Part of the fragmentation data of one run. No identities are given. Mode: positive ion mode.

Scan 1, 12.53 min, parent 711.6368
[260.1623, 100]
[261.1650, 39]
[452.4810, 15]
[262.1701, 10]
[641.5035, 8]
[708.7393, 7]
[708.6314, 7]
[646.5430, 6]
[482.5320, 6]
[272.2083, 5]
[709.6246, 5]
[645.5410, 5]
[180.1061, 5]
[709.6453, 5]
[158.9657, 5]
[134.8798, 5]
[187.1229, 5]
[575.5065, 5]
[708.4933, 5]
[177.0777, 5]
[323.3245, 5]
[332.2936, 4]
[135.1130, 4]
[369.3511, 4]
[667.2416, 4]
[667.4163, 4]
[151.1455, 4]
[264.9079, 4]

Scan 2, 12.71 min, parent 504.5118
[504.5096, 100]
[459.3842, 19]
[191.1883, 15]
[502.4859, 14]
[256.2662, 13]
[237.1084, 12]
[477.5096, 12]
[270.3191, 11]
[457.4008, 11]
[120.9611, 11]
[394.9807, 11]
[124.0878, 11]
[194.2265, 10]
[177.0829, 10]
[326.1724, 9]
[209.1529, 9]
[281.2591, 9]
[231.1044, 9]
[173.1345, 9]
[263.1667, 9]
[125.0951, 8]
[165.1081, 8]
[226.2492, 8]
[389.0611, 8]
[166.1288, 7]
[309.1425, 7]
[331.2760, 7]
[280.2997, 7]

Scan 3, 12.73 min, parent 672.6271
[672.6270, 100]
[539.5867, 12]
[138.1148, 12]
[335.2278, 10]
[165.1029, 9]
[425.2084, 9]
[463.2866, 9]
[252.2247, 8]
[291.1935, 8]
[226.9497, 8]
[419.0330, 8]
[163.1013, 7]
[482.5186, 7]
[111.1195, 7]
[272.2081, 7]
[274.1203, 7]
[225.1773, 7]
[520.5219, 7]
[261.1068, 7]
[282.2703, 7]
[149.0227, 7]
[408.5035, 7]
[538.5869, 6]
[603.4872, 6]
[140.0771, 6]
[124.0744, 6]
[151.0916, 6]
[184.0722, 6]

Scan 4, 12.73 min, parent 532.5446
[532.5432, 100]
[284.2916, 24]
[529.5557, 19]
[512.5190, 19]
[268.2949, 16]
[498.3212, 12]
[343.1725, 12]
[326.3590, 12]
[370.3692, 11]
[226.2465, 11]
[121.0638, 11]
[272.2934, 11]
[124.0863, 11]
[434.4527, 11]
[282.3168, 10]
[181.0811, 10]
[200.1020, 10]
[530.4538, 10]
[242.2509, 10]
[279.0928, 10]
[387.2867, 10]
[487.3865, 10]
[179.0059, 10]
[291.2342, 10]
[530.5461, 9]
[287.2684, 9]
[288.1215, 9]
[293.2562, 9]

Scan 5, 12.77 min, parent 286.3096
[175.0617, 100]
[186.0529, 33]
[188.0727, 33]
[120.9895, 18]
[202.0873, 17]
[146.0646, 17]
[175.1018, 16]
[128.1394, 15]
[159.0647, 15]
[161.0792, 15]
[201.0830, 15]
[223.0792, 15]
[133.0506, 14]
[104.0510, 14]
[204.1094, 14]
[192.0799, 13]
[216.1125, 13]
[231.0893, 13]
[105.0708, 12]
[176.0702, 12]
[214.0834, 12]
[123.0801, 12]
[137.0586, 12]
[214.1386, 12]
[200.0740, 11]
[187.0575, 11]
[242.1180, 11]
[265.0825, 11]

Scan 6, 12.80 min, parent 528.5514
[525.6060, 100]
[528.5518, 47]
[526.5857, 37]
[526.6104, 27]
[255.2859, 14]
[254.2837, 13]
[283.3158, 12]
[507.5715, 12]
[268.2952, 12]
[286.3066, 11]
[282.3165, 10]
[526.5297, 9]
[144.1127, 9]
[164.0627, 9]
[111.1176, 8]
[225.1419, 8]
[526.3888, 8]
[526.6687, 8]
[264.2356, 8]
[209.1589, 8]
[260.1661, 8]
[256.2602, 7]
[269.3002, 7]
[213.0146, 7]
[226.9441, 7]
[270.3064, 7]
[140.1432, 6]
[381.4297, 6]

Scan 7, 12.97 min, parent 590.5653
[590.5631, 100]
[308.2949, 66]
[588.5381, 40]
[588.5923, 29]
[325.3161, 28]
[212.1023, 24]
[252.2910, 22]
[306.1194, 22]
[350.2796, 19]
[281.2943, 18]
[205.0249, 18]
[124.0841, 18]
[326.3195, 17]
[284.2953, 17]
[282.3536, 16]
[213.0984, 15]
[322.3028, 15]
[329.1518, 15]
[362.1125, 15]
[405.1515, 15]
[282.2719, 14]
[294.2750, 14]
[323.3243, 14]
[270.3125, 14]
[543.4853, 14]
[197.0714, 14]
[228.2453, 14]
[503.3809, 14]

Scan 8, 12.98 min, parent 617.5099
[617.5140, 100]
[615.5124, 11]
[282.2853, 11]
[321.1620, 10]
[615.6707, 10]
[339.3206, 10]
[380.3198, 10]
[569.5275, 9]
[179.1124, 9]
[282.2336, 9]
[615.3256, 9]
[112.1235, 9]
[335.3518, 9]
[347.2134, 9]
[336.3208, 8]
[362.3360, 8]
[494.5712, 8]
[597.5993, 8]
[134.0706, 8]
[337.1088, 8]
[124.0834, 8]
[165.0993, 8]
[256.2663, 8]
[262.2550, 8]
[258.1058, 8]
[264.2646, 8]
[277.2595, 8]
[614.6028, 8]

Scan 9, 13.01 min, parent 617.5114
[617.5110, 100]
[264.2664, 31]
[364.3444, 8]
[614.6086, 8]
[250.2493, 8]
[130.1636, 7]
[230.1295, 7]
[615.4445, 7]
[133.0851, 7]
[124.1144, 7]
[265.2716, 7]
[282.2704, 7]
[339.1633, 7]
[407.4399, 7]
[312.3034, 6]
[613.6109, 6]
[252.2612, 6]
[337.1454, 6]
[379.2081, 6]
[253.0370, 6]
[349.1573, 6]
[169.1790, 6]
[285.0963, 6]
[286.3026, 6]
[483.5240, 6]
[579.5531, 6]
[226.9589, 6]
[375.3545, 6]

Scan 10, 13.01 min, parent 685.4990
[617.5108, 100]
[683.5953, 37]
[618.5169, 28]
[358.2420, 20]
[619.5181, 20]
[617.5964, 19]
[682.5958, 15]
[569.3047, 14]
[260.1604, 14]
[303.2639, 12]
[121.1033, 12]
[145.9992, 12]
[283.2598, 12]
[665.6305, 12]
[421.2297, 11]
[515.4326, 11]
[520.5786, 11]
[683.6483, 11]
[327.1248, 11]
[619.3512, 11]
[521.4572, 11]
[120.9634, 10]
[167.0886, 10]
[303.8285, 10]
[223.1833, 10]
[473.2888, 10]
[429.3922, 10]
[174.1474, 10]

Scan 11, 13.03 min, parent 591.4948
[591.4983, 100]
[308.2950, 26]
[375.3776, 21]
[534.5990, 20]
[254.2815, 19]
[325.3151, 19]
[307.2860, 15]
[281.2645, 15]
[307.3104, 15]
[510.5743, 15]
[186.0476, 14]
[292.2905, 14]
[417.1799, 14]
[125.0730, 14]
[249.1059, 14]
[258.2772, 14]
[283.3268, 14]
[543.4233, 14]
[282.2884, 13]
[589.4312, 13]
[180.1809, 13]
[349.2018, 13]
[194.0965, 13]
[588.5679, 13]
[327.3307, 12]
[306.2867, 12]
[352.3665, 12]
[293.2906, 12]

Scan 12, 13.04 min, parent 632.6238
[264.2657, 100]
[282.2770, 45]
[124.0850, 18]
[252.2613, 11]
[630.5525, 11]
[286.3093, 11]
[247.2426, 10]
[265.2640, 9]
[547.2439, 9]
[630.6024, 8]
[362.9380, 8]
[233.2370, 8]
[389.3045, 8]
[212.0922, 8]
[266.2784, 8]
[285.2940, 8]
[288.2737, 8]
[495.5533, 7]
[268.2606, 7]
[590.3419, 7]
[630.7073, 7]
[262.2496, 7]
[495.4471, 7]
[263.2499, 7]
[481.5414, 7]
[504.5551, 7]
[618.6196, 7]
[151.0698, 7]

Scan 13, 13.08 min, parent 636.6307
[264.2670, 100]
[265.2690, 25]
[282.2753, 25]
[603.5363, 14]
[633.6185, 12]
[339.2879, 10]
[252.2616, 10]
[634.7206, 10]
[634.5073, 10]
[480.5430, 9]
[266.2758, 8]
[286.2992, 8]
[495.4398, 8]
[253.2698, 7]
[510.5620, 7]
[379.2158, 7]
[213.1117, 6]
[97.1001, 6]
[250.2545, 6]
[161.1298, 6]
[244.2572, 6]
[354.4032, 6]
[634.5880, 6]
[125.0997, 6]
[380.2889, 6]
[364.3899, 6]
[376.3026, 6]
[269.3103, 6]

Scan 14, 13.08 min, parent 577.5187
[254.2814, 100]
[282.3150, 59]
[284.2907, 48]
[520.5819, 46]
[574.5973, 21]
[521.5834, 19]
[538.5900, 17]
[165.1695, 16]
[522.5908, 16]
[577.5257, 15]
[256.2886, 14]
[575.5504, 14]
[492.5538, 14]
[256.2589, 13]
[135.1188, 12]
[575.8010, 12]
[563.5422, 12]
[95.0872, 12]
[268.3038, 12]
[575.3943, 12]
[449.2071, 12]
[520.3909, 12]
[168.1489, 12]
[121.1033, 11]
[237.1392, 11]
[241.2775, 11]
[247.2358, 11]
[296.2839, 11]

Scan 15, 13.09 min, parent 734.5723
[184.0727, 100]
[617.5100, 19]
[164.0084, 12]
[339.2901, 10]
[731.6388, 10]
[494.5746, 9]
[732.5593, 9]
[164.0346, 8]
[618.5161, 8]
[174.1825, 8]
[732.6473, 8]
[734.5641, 8]
[132.0117, 8]
[185.0748, 7]
[343.2318, 7]
[362.3436, 7]
[522.5928, 7]
[618.5698, 7]
[144.1174, 7]
[265.1507, 7]
[499.2686, 7]
[495.5625, 7]
[124.9996, 6]
[480.5386, 6]
[731.3914, 6]
[138.0612, 6]
[591.4911, 6]
[732.7261, 6]

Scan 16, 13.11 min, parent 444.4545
[444.4555, 100]
[93.0742, 16]
[442.2356, 16]
[176.0447, 13]
[262.1485, 13]
[442.2648, 13]
[269.2936, 12]
[442.3442, 12]
[403.2729, 11]
[288.1619, 11]
[361.1635, 10]
[292.1950, 10]
[213.0084, 9]
[375.0999, 9]
[386.2740, 9]
[442.4237, 9]
[120.9851, 9]
[307.1881, 8]
[219.2124, 8]
[428.3912, 8]
[121.0616, 8]
[97.0980, 6]
[297.1602, 6]

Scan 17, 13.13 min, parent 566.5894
[282.3120, 100]
[520.5810, 43]
[564.5177, 39]
[464.5158, 37]
[268.2969, 22]
[521.5797, 22]
[564.6036, 21]
[394.4004, 19]
[254.2880, 18]
[510.5509, 17]
[264.2681, 16]
[506.5730, 15]
[125.1285, 15]
[227.0487, 14]
[548.5753, 13]
[115.1131, 13]
[310.3581, 13]
[168.1128, 13]
[523.7474, 13]
[289.1788, 12]
[296.3351, 12]
[109.0984, 12]
[265.1021, 12]
[240.2718, 12]
[255.2744, 12]
[296.2838, 11]
[510.6595, 11]
[339.2950, 11]

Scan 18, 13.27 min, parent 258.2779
[175.0619, 100]
[176.0690, 30]
[189.0738, 18]
[146.0585, 13]
[173.0820, 12]
[95.0864, 11]
[213.1128, 11]
[136.0248, 11]
[202.1260, 11]
[175.0873, 10]
[241.1073, 10]
[215.0937, 10]
[188.0702, 10]
[216.1241, 10]
[240.0990, 10]
[203.1674, 10]
[97.0666, 9]
[105.0381, 9]
[147.0649, 9]
[242.1147, 9]
[100.0782, 9]
[110.0804, 9]
[185.0752, 9]
[133.0527, 9]
[212.0723, 9]
[186.0500, 8]
[197.0597, 8]
[150.0601, 8]

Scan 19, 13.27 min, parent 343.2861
[240.2307, 100]
[264.2683, 36]
[241.2344, 27]
[184.0695, 16]
[341.1714, 14]
[141.0953, 13]
[243.1365, 11]
[176.0657, 10]
[341.2704, 10]
[296.2937, 10]
[217.0632, 10]
[283.1590, 10]
[133.0849, 9]
[224.0153, 9]
[233.2275, 9]
[153.0635, 9]
[225.0310, 9]
[249.1087, 9]
[206.8905, 9]
[277.1334, 9]
[228.1040, 8]
[96.0937, 8]
[256.2564, 8]
[277.2525, 8]
[341.3445, 8]
[285.1059, 8]
[221.1030, 7]
[323.1820, 7]

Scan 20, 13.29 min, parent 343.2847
[240.2292, 100]
[264.2685, 29]
[184.0697, 26]
[241.2309, 22]
[217.0632, 17]
[238.1317, 15]
[286.3079, 15]
[206.9363, 14]
[137.0771, 13]
[223.2127, 13]
[284.1065, 13]
[223.1176, 12]
[135.1129, 12]
[242.8824, 12]
[245.9904, 12]
[286.1776, 11]
[115.9655, 11]
[129.0906, 11]
[223.0761, 11]
[225.0161, 11]
[183.1708, 10]
[286.1272, 10]
[254.9819, 10]
[281.0755, 10]
[341.2789, 10]
[265.2658, 9]
[289.1858, 9]
[304.1850, 9]

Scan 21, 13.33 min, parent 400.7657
[337.2057, 100]
[184.0719, 93]
[339.2162, 78]
[319.1900, 68]
[264.2618, 43]
[321.2046, 40]
[370.2418, 37]
[313.1993, 34]
[294.1517, 27]
[250.9352, 27]
[362.2526, 22]
[320.1945, 21]
[286.1439, 20]
[341.2164, 19]
[256.0002, 19]
[371.2829, 18]
[300.1733, 18]
[261.1583, 18]
[295.1926, 17]
[280.1069, 17]
[349.0976, 17]
[272.1579, 16]
[332.2087, 16]
[354.2646, 16]
[136.9283, 16]
[331.1711, 15]
[277.0940, 15]
[379.7190, 15]

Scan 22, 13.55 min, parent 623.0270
[623.0264, 100]
[540.0125, 71]
[558.0100, 62]
[154.8755, 61]
[443.3021, 56]
[475.9933, 51]
[258.9653, 48]
[473.7768, 45]
[449.1517, 43]
[268.9218, 42]
[414.8965, 41]
[462.3070, 41]
[167.0780, 40]
[98.1152, 38]
[456.0749, 38]
[230.8897, 38]
[368.0071, 37]
[479.2010, 36]
[299.9595, 34]
[371.0949, 33]
[616.0943, 30]
[570.7277, 30]
[487.9263, 29]
[520.8890, 29]
[562.7441, 29]
[348.8448, 28]
[375.1999, 27]
[423.8811, 27]

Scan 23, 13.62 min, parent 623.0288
[477.9900, 100]
[540.0135, 90]
[346.0807, 75]
[368.0951, 65]
[623.0316, 63]
[442.8170, 62]
[318.8468, 59]
[483.8558, 59]
[456.0200, 57]
[465.0427, 56]
[466.7419, 56]
[345.1383, 55]
[331.9529, 54]
[254.9440, 53]
[288.9286, 53]
[296.0989, 52]
[432.9376, 52]
[459.1626, 52]
[455.0654, 51]
[412.8342, 50]
[487.8915, 50]
[269.9629, 49]
[333.9479, 49]
[341.3008, 49]
[350.8827, 47]
[439.8436, 47]
[460.7742, 47]
[366.3732, 46]

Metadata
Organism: Homo sapiens
MS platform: maXis
Treatment: culture in medium at set pH
Clinical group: cystic fibrosis
Dose: pH 8.5
Material: cystic fibrosis sputum
Dataset: WinCF pH Experiment Dec 2015
Repository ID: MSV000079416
